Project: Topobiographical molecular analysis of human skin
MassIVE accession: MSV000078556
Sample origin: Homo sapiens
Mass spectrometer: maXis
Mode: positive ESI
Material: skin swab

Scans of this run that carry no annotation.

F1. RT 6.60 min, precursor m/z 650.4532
LARGE [above 15% of base peak]: [133.091; 137.097; 146.091; 274.143; 283.260; 365.138; 631.436; 650.453]
SMALL [below 15%]: [97.062; 119.085; 125.093; 147.044; 195.120; 221.139; 265.170; 306.120; 322.249; 337.107; 419.124; 433.736; 445.219; 494.239; 519.242; 549.327; 597.444; 640.406; 641.412; 645.594]

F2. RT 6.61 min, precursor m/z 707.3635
LARGE [above 15% of base peak]: [587.412; 707.362]
SMALL [below 15%]: [108.008; 111.083; 133.084; 173.119; 177.111; 221.142; 239.092; 271.143; 271.962; 287.147; 323.163; 332.182; 337.107; 365.133; 367.267; 543.387; 588.417; 605.429; 606.428; 607.437; 613.224; 627.464; 628.475; 663.181; 703.541; 704.540]

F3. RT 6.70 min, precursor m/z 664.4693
LARGE [above 15% of base peak]: [325.201; 365.134; 664.466]
SMALL [below 15%]: [135.043; 154.008; 154.099; 163.110; 170.098; 234.240; 250.995; 279.100; 283.256; 284.272; 337.102; 341.108; 441.300; 463.265; 496.815; 530.671; 543.332; 567.371; 609.198; 626.495; 633.931; 649.388; 655.080; 660.511; 661.520]

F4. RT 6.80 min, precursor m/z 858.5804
LARGE [above 15% of base peak]: [255.232; 256.235; 283.262; 841.573; 858.581]
SMALL [below 15%]: [95.049; 124.047; 177.110; 199.098; 255.166; 261.130; 294.158; 371.216; 383.163; 444.514; 511.762; 759.375; 775.472; 777.513; 821.300; 842.038; 849.048; 849.523; 851.524; 852.044; 852.583; 855.608; 856.506]

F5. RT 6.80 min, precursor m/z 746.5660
LARGE [above 15% of base peak]: [729.537; 746.563]
SMALL [below 15%]: [139.074; 163.036; 163.145; 177.116; 181.101; 215.065; 271.270; 272.273; 277.196; 283.237; 283.267; 311.294; 347.131; 375.203; 382.272; 510.494; 538.389; 567.196; 629.174; 645.896; 713.493; 730.537; 738.969; 739.000; 741.459; 744.004]

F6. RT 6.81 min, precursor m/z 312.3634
LARGE [above 15% of base peak]: [312.363]
SMALL [below 15%]: [105.030; 111.117; 149.061; 153.131; 199.157; 231.216; 237.229; 255.211; 256.079; 257.111; 272.269; 297.245; 300.994; 310.138; 310.347]

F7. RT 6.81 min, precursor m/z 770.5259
LARGE [above 15% of base peak]: [255.231; 283.261; 754.502; 770.523]
SMALL [below 15%]: [129.050; 133.090; 175.102; 177.057; 184.072; 198.139; 200.179; 219.093; 256.236; 261.140; 279.083; 287.199; 300.256; 311.299; 331.168; 373.011; 382.234; 459.217; 550.266; 569.333; 683.363; 723.475; 749.344; 753.510]

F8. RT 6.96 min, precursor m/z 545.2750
LARGE [above 15% of base peak]: [545.272]
SMALL [below 15%]: [135.966; 141.112; 142.949; 159.098; 169.952; 193.123; 211.211; 216.880; 217.129; 229.147; 235.101; 244.119; 244.172; 258.180; 303.188; 317.189; 330.210; 335.195; 345.189; 371.237; 410.717; 441.315; 442.324; 465.384; 498.482; 498.593; 538.246]

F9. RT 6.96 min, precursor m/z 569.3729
LARGE [above 15% of base peak]: [487.361; 488.366; 489.366; 553.430; 554.427]
SMALL [below 15%]: [91.051; 148.005; 172.990; 173.998; 177.116; 191.147; 196.127; 211.206; 221.135; 253.094; 282.094; 282.125; 299.133; 317.204; 327.201; 336.774; 353.221; 371.226; 383.236; 487.179; 546.364; 551.386; 569.379]

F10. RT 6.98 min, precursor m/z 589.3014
LARGE [above 15% of base peak]: [589.299]
SMALL [below 15%]: [105.067; 109.070; 126.026; 166.010; 199.098; 273.137; 282.127; 284.165; 285.164; 289.209; 299.137; 303.143; 317.190; 371.797; 377.267; 380.301; 389.827; 427.197; 469.349; 471.353; 509.347; 523.259; 528.342; 546.356; 547.360; 567.375; 569.374]

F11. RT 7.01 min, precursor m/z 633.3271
LARGE [above 15% of base peak]: [513.377; 633.325]
SMALL [below 15%]: [176.095; 177.113; 197.234; 203.127; 218.105; 227.114; 239.087; 243.117; 252.168; 267.271; 286.687; 288.147; 309.136; 311.288; 329.297; 345.049; 377.258; 509.335; 514.385; 529.373; 553.365; 553.418; 574.016; 623.929; 630.233; 631.410]

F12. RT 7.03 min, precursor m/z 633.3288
LARGE [above 15% of base peak]: [133.090; 513.374; 633.327]
SMALL [below 15%]: [131.007; 134.088; 142.939; 177.091; 182.106; 198.114; 203.135; 219.125; 232.124; 235.099; 265.107; 331.212; 365.136; 367.175; 419.230; 431.342; 453.250; 512.370; 513.450; 524.738; 553.424; 623.433; 629.581; 630.246; 631.420]

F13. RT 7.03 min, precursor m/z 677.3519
LARGE [above 15% of base peak]: [557.404; 558.404; 677.353]
SMALL [below 15%]: [96.054; 123.121; 131.012; 171.082; 195.062; 207.056; 208.027; 227.201; 231.116; 233.064; 265.104; 283.110; 309.272; 333.243; 337.121; 377.277; 396.371; 409.960; 497.275; 557.305; 559.405; 597.419; 649.387; 662.361; 675.383]

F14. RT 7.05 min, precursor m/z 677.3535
LARGE [above 15% of base peak]: [557.406; 677.350]
SMALL [below 15%]: [143.008; 155.130; 171.141; 221.137; 239.088; 265.112; 271.270; 272.040; 281.116; 283.109; 309.123; 339.187; 365.126; 375.200; 377.262; 421.309; 513.374; 544.088; 575.415; 597.465; 615.425; 629.389; 656.468; 659.448; 675.329; 675.461]

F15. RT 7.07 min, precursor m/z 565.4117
LARGE [above 15% of base peak]: [556.897; 557.399; 565.411]
SMALL [below 15%]: [131.068; 133.084; 184.134; 187.111; 232.142; 301.287; 310.270; 313.212; 325.204; 327.765; 333.182; 349.770; 377.209; 393.266; 393.798; 421.241; 446.726; 451.287; 468.664; 547.525; 554.999; 557.898; 558.879; 559.872; 562.367]

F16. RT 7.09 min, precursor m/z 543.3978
LARGE [above 15% of base peak]: [365.191; 534.883; 535.395; 537.361; 543.398]
SMALL [below 15%]: [103.071; 133.086; 141.112; 171.095; 177.109; 215.153; 239.242; 266.043; 273.157; 280.244; 333.194; 394.272; 445.743; 483.839; 486.477; 492.370; 498.327; 515.841; 519.007; 519.496; 532.877; 538.339; 540.427]

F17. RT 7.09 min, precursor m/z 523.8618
LARGE [above 15% of base peak]: [512.870; 513.371; 513.885; 515.344; 521.383; 521.883; 523.862]
SMALL [below 15%]: [133.090; 155.096; 177.115; 185.069; 239.153; 243.151; 255.240; 283.743; 295.691; 307.046; 320.193; 339.733; 350.752; 406.738; 419.216; 457.170; 473.341; 507.374; 512.815; 513.284; 515.850]

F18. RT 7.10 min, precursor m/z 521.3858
LARGE [above 15% of base peak]: [512.872; 513.370; 515.348; 515.846; 521.384]
SMALL [below 15%]: [133.085; 141.110; 149.132; 177.113; 177.168; 183.199; 205.104; 221.131; 255.090; 276.158; 321.174; 327.763; 393.747; 417.236; 423.741; 423.777; 427.321; 457.174; 477.801; 501.301; 513.577; 513.877; 519.299]

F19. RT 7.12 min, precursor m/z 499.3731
LARGE [above 15% of base peak]: [133.083; 490.858; 491.361; 493.339; 493.835; 497.360; 499.373]
SMALL [below 15%]: [93.074; 116.079; 154.077; 169.101; 176.106; 181.155; 205.081; 245.148; 286.277; 320.172; 377.219; 381.290; 385.201; 438.407; 468.845; 469.835; 479.521; 486.673; 489.992; 492.874; 497.424]

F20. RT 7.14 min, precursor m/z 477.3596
LARGE [above 15% of base peak]: [133.088; 370.733; 460.330; 468.843; 469.347; 469.850; 471.325; 471.824; 477.358]
SMALL [below 15%]: [95.090; 147.064; 163.031; 188.108; 221.143; 265.163; 277.152; 285.283; 317.711; 351.199; 373.223; 374.214; 375.211; 377.201; 451.360; 452.074; 457.173; 461.337; 468.945]

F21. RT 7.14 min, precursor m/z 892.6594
LARGE [above 15% of base peak]: [177.117; 875.624; 892.657]
SMALL [below 15%]: [115.075; 209.118; 219.122; 221.141; 244.100; 282.057; 333.891; 347.250; 358.028; 385.654; 412.011; 465.334; 485.342; 510.315; 519.319; 584.899; 728.505; 732.083; 756.661; 875.722; 876.626; 884.552; 885.581; 888.547; 890.985]

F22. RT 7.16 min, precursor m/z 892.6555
LARGE [above 15% of base peak]: [892.658]
SMALL [below 15%]: [164.107; 171.139; 177.115; 243.117; 255.068; 311.295; 329.127; 329.315; 413.388; 478.294; 530.222; 679.394; 785.568; 868.224; 875.656; 876.596; 876.658; 877.661; 884.036; 887.596]

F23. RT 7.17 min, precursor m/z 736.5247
LARGE [above 15% of base peak]: [736.527]
SMALL [below 15%]: [107.039; 161.060; 173.149; 253.040; 302.987; 378.743; 384.207; 466.080; 501.238; 507.767; 509.336; 542.401; 621.426; 622.212; 673.253; 697.949; 715.949; 719.560; 733.591; 734.432; 734.535; 734.824]

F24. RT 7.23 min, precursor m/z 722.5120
LARGE [above 15% of base peak]: [722.508]
SMALL [below 15%]: [103.025; 175.134; 175.866; 177.115; 199.151; 201.131; 221.137; 243.132; 245.130; 264.266; 298.275; 310.186; 311.199; 311.294; 335.196; 415.992; 466.291; 693.638; 712.893; 718.552; 719.453; 719.505; 719.568; 719.982; 720.254; 720.475; 721.000]

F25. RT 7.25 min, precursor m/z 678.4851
LARGE [above 15% of base peak]: [678.481]
SMALL [below 15%]: [102.073; 131.073; 143.072; 143.103; 144.077; 177.112; 191.111; 206.776; 221.146; 255.138; 265.142; 284.171; 285.289; 311.296; 329.217; 356.273; 356.788; 369.186; 377.815; 385.931; 399.810; 438.288; 488.334; 569.319; 627.495; 666.415; 675.531]

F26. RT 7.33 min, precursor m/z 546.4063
LARGE [above 15% of base peak]: [121.100; 139.114; 162.096; 186.114; 215.153; 236.033; 266.920; 273.235; 274.143; 283.262; 284.260; 285.131; 327.193; 328.849; 337.169; 357.216; 370.229; 408.234; 419.351; 420.342; 509.359; 534.841; 542.179; 544.482; 546.402]

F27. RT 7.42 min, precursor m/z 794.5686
LARGE [above 15% of base peak]: [283.265; 781.528; 794.569]
SMALL [below 15%]: [111.088; 117.091; 119.087; 174.156; 177.108; 184.078; 190.112; 253.040; 313.173; 326.884; 389.268; 434.299; 469.344; 471.211; 478.350; 487.394; 621.434; 660.449; 737.524; 782.545; 789.640; 791.475; 791.603; 791.993; 792.624]

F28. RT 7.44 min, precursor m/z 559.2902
LARGE [above 15% of base peak]: [559.288]
SMALL [below 15%]: [106.072; 107.008; 137.044; 142.939; 151.035; 184.947; 195.066; 219.123; 221.077; 283.257; 309.207; 309.278; 310.207; 328.206; 347.250; 367.270; 439.340; 456.330; 480.333; 507.252; 507.491; 530.278; 547.344; 555.359; 556.416; 557.240]

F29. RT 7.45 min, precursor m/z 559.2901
LARGE [above 15% of base peak]: [559.289]
SMALL [below 15%]: [104.994; 107.010; 126.943; 131.007; 139.022; 142.939; 160.946; 167.072; 175.044; 221.794; 225.045; 235.126; 263.237; 284.262; 307.269; 319.286; 347.257; 365.193; 367.285; 375.072; 412.080; 439.338; 440.354; 455.330; 539.404; 544.468; 557.370]

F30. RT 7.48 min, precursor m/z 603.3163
LARGE [above 15% of base peak]: [603.316]
SMALL [below 15%]: [135.947; 142.940; 151.054; 227.198; 228.990; 235.795; 239.086; 265.093; 265.167; 283.265; 287.145; 310.281; 311.291; 320.200; 334.169; 338.243; 344.144; 352.170; 363.235; 443.353; 483.363; 499.364; 501.385; 527.274; 533.262; 569.426; 600.363]

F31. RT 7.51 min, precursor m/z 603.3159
LARGE [above 15% of base peak]: [603.315]
SMALL [below 15%]: [107.006; 112.087; 116.079; 142.938; 179.001; 191.108; 195.058; 227.199; 234.800; 239.086; 243.119; 257.254; 265.102; 271.221; 287.144; 298.278; 347.254; 391.279; 437.907; 483.367; 484.375; 499.357; 523.352; 525.382; 525.441; 571.974; 601.403]

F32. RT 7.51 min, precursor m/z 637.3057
LARGE [above 15% of base peak]: [147.118; 337.024; 501.373; 581.239; 582.240; 637.306]
SMALL [below 15%]: [113.108; 116.083; 119.091; 133.087; 141.069; 151.015; 159.084; 173.079; 175.013; 228.053; 239.050; 249.162; 251.099; 260.992; 300.156; 393.083; 413.045; 476.374; 502.383; 565.351; 599.476; 635.659]

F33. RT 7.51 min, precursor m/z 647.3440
LARGE [above 15% of base peak]: [527.387; 647.343]
SMALL [below 15%]: [91.052; 124.081; 142.917; 179.020; 179.108; 196.021; 210.117; 225.042; 239.086; 240.082; 281.134; 287.199; 295.705; 301.995; 309.133; 316.910; 325.218; 357.186; 385.666; 419.246; 528.395; 543.384; 567.382; 567.940; 641.377; 645.411]

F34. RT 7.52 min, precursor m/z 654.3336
LARGE [above 15% of base peak]: [337.024; 393.084; 637.304; 638.308]
SMALL [below 15%]: [124.084; 131.089; 147.117; 163.008; 177.112; 184.890; 227.049; 230.153; 241.072; 243.148; 263.910; 279.190; 281.230; 311.297; 325.206; 345.207; 363.236; 377.267; 379.235; 394.101; 406.296; 441.046; 635.369; 639.319]

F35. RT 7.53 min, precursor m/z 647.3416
LARGE [above 15% of base peak]: [527.393; 647.342]
SMALL [below 15%]: [142.940; 151.034; 196.063; 203.127; 210.117; 239.082; 243.117; 256.165; 265.103; 283.114; 292.191; 298.158; 323.850; 339.707; 363.235; 389.380; 455.322; 479.242; 486.315; 528.398; 536.983; 543.389; 567.376; 570.477; 603.314; 645.785]

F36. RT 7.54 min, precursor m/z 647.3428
LARGE [above 15% of base peak]: [647.342]
SMALL [below 15%]: [142.938; 151.037; 193.039; 195.060; 221.075; 239.087; 243.120; 251.139; 263.235; 265.108; 285.852; 288.143; 309.134; 340.264; 350.250; 458.373; 465.051; 479.330; 523.365; 527.392; 528.398; 529.396; 543.388; 544.381; 567.380; 567.435; 645.422]

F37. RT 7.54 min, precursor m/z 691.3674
LARGE [above 15% of base peak]: [571.419; 691.366]
SMALL [below 15%]: [125.057; 142.939; 177.107; 210.117; 219.140; 221.131; 236.210; 239.086; 265.111; 267.189; 308.881; 309.126; 354.111; 510.414; 527.388; 569.348; 572.422; 573.429; 590.421; 611.469; 637.355; 672.975; 673.042; 675.427; 689.194; 689.530]

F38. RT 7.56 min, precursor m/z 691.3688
LARGE [above 15% of base peak]: [571.415; 691.366]
SMALL [below 15%]: [142.940; 146.091; 177.112; 195.061; 239.085; 243.152; 265.102; 283.112; 287.147; 296.844; 311.301; 347.251; 420.260; 550.493; 568.380; 571.534; 572.422; 590.429; 591.436; 612.459; 678.427; 680.969; 681.487; 684.454; 689.272; 689.467]

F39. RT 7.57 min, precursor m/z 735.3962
LARGE [above 15% of base peak]: [615.440; 735.392]
SMALL [below 15%]: [144.063; 173.153; 175.136; 184.890; 184.993; 210.117; 223.185; 299.835; 301.162; 309.283; 327.193; 355.204; 368.295; 474.210; 479.332; 495.370; 509.372; 616.186; 616.445; 634.453; 635.460; 656.530; 669.009; 694.460; 719.213; 719.496]

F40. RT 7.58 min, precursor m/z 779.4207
LARGE [above 15% of base peak]: [659.468; 660.466; 779.415]
SMALL [below 15%]: [181.128; 196.060; 212.980; 239.088; 306.158; 309.281; 366.274; 384.265; 397.186; 435.300; 449.090; 521.171; 655.430; 656.555; 661.476; 677.483; 678.484; 679.482; 680.483; 691.351; 699.515; 701.520; 714.709; 777.081; 777.541]

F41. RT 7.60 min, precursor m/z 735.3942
LARGE [above 15% of base peak]: [615.442; 735.393]
SMALL [below 15%]: [117.093; 133.088; 151.118; 177.110; 195.062; 237.140; 239.093; 248.208; 249.149; 271.135; 285.275; 287.068; 293.214; 309.134; 371.163; 387.233; 421.345; 555.289; 571.416; 615.895; 616.450; 617.440; 633.447; 634.462; 635.458; 655.503]

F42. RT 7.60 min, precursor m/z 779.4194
LARGE [above 15% of base peak]: [659.471; 660.465; 678.487; 679.486; 779.420]
SMALL [below 15%]: [111.041; 133.087; 143.160; 163.029; 227.207; 239.088; 265.110; 401.302; 517.133; 518.716; 604.662; 661.468; 677.480; 677.570; 680.412; 680.496; 691.386; 728.467; 738.034; 740.537; 775.508; 777.488; 777.540]

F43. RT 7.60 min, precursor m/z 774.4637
LARGE [above 15% of base peak]: [677.480; 678.482]
SMALL [below 15%]: [659.468; 679.487]

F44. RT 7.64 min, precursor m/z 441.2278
LARGE [above 15% of base peak]: [441.226]
SMALL [below 15%]: [109.066; 119.085; 125.094; 133.100; 141.956; 151.098; 155.091; 186.112; 188.130; 191.178; 215.182; 232.106; 275.260; 311.161; 315.260; 318.165; 333.172; 359.210; 361.267; 368.136; 376.329; 398.200; 401.138; 401.306; 403.139; 425.301; 439.317]

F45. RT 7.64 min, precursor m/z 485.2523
LARGE [above 15% of base peak]: [482.367; 485.252]
SMALL [below 15%]: [125.939; 142.939; 147.112; 157.085; 162.907; 165.163; 169.194; 199.061; 209.115; 213.109; 231.125; 235.874; 248.230; 311.255; 313.274; 322.317; 405.291; 438.940; 441.230; 442.228; 443.123; 467.352; 469.350; 477.390; 483.322; 483.368]

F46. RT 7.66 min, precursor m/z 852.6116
LARGE [above 15% of base peak]: [852.612]
SMALL [below 15%]: [135.121; 155.145; 195.131; 199.174; 212.931; 227.204; 228.203; 286.990; 295.223; 302.126; 332.200; 347.276; 393.187; 409.944; 511.137; 582.344; 752.510; 785.930; 807.997; 808.446; 809.015; 831.801; 848.648; 849.491; 849.557; 849.651; 850.026]

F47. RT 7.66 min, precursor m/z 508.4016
LARGE [above 15% of base peak]: [283.175; 449.794; 493.406; 494.412]
SMALL [below 15%]: [112.085; 121.098; 125.099; 133.087; 134.088; 147.124; 159.115; 163.146; 168.135; 177.111; 180.981; 205.106; 205.192; 213.044; 217.120; 217.994; 242.061; 284.172; 331.230; 343.359; 442.228; 470.353; 485.815; 493.042]

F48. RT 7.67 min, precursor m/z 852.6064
LARGE [above 15% of base peak]: [441.219; 852.609]
SMALL [below 15%]: [115.077; 119.039; 151.047; 186.994; 209.118; 229.150; 245.940; 247.017; 291.939; 299.262; 299.918; 331.237; 333.234; 446.146; 510.348; 579.741; 757.531; 779.477; 807.997; 809.005; 834.739; 848.666; 849.658; 850.045; 850.642; 851.045]

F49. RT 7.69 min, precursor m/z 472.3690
LARGE [above 15% of base peak]: [103.019; 109.104; 110.105; 113.979; 125.097; 161.133; 178.999; 185.131; 199.058; 201.162; 207.145; 277.150; 285.242; 297.036; 311.234; 357.261; 408.833; 414.379; 425.330; 433.345; 434.336; 439.346; 453.341; 465.218; 469.350; 472.370]

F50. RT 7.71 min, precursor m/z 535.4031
LARGE [above 15% of base peak]: [526.885; 527.387; 527.888; 529.368; 535.400]
SMALL [below 15%]: [95.088; 129.983; 133.084; 140.152; 155.102; 176.079; 177.105; 182.995; 239.097; 286.004; 313.260; 371.101; 371.178; 418.246; 440.353; 451.339; 493.815; 505.378; 527.155; 528.132; 529.862; 530.369; 533.371]

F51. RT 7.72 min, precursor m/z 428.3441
LARGE [above 15% of base peak]: [121.098; 142.077; 143.081; 169.062; 233.118; 315.210; 327.301; 371.216; 398.893; 411.374; 415.343; 428.338]
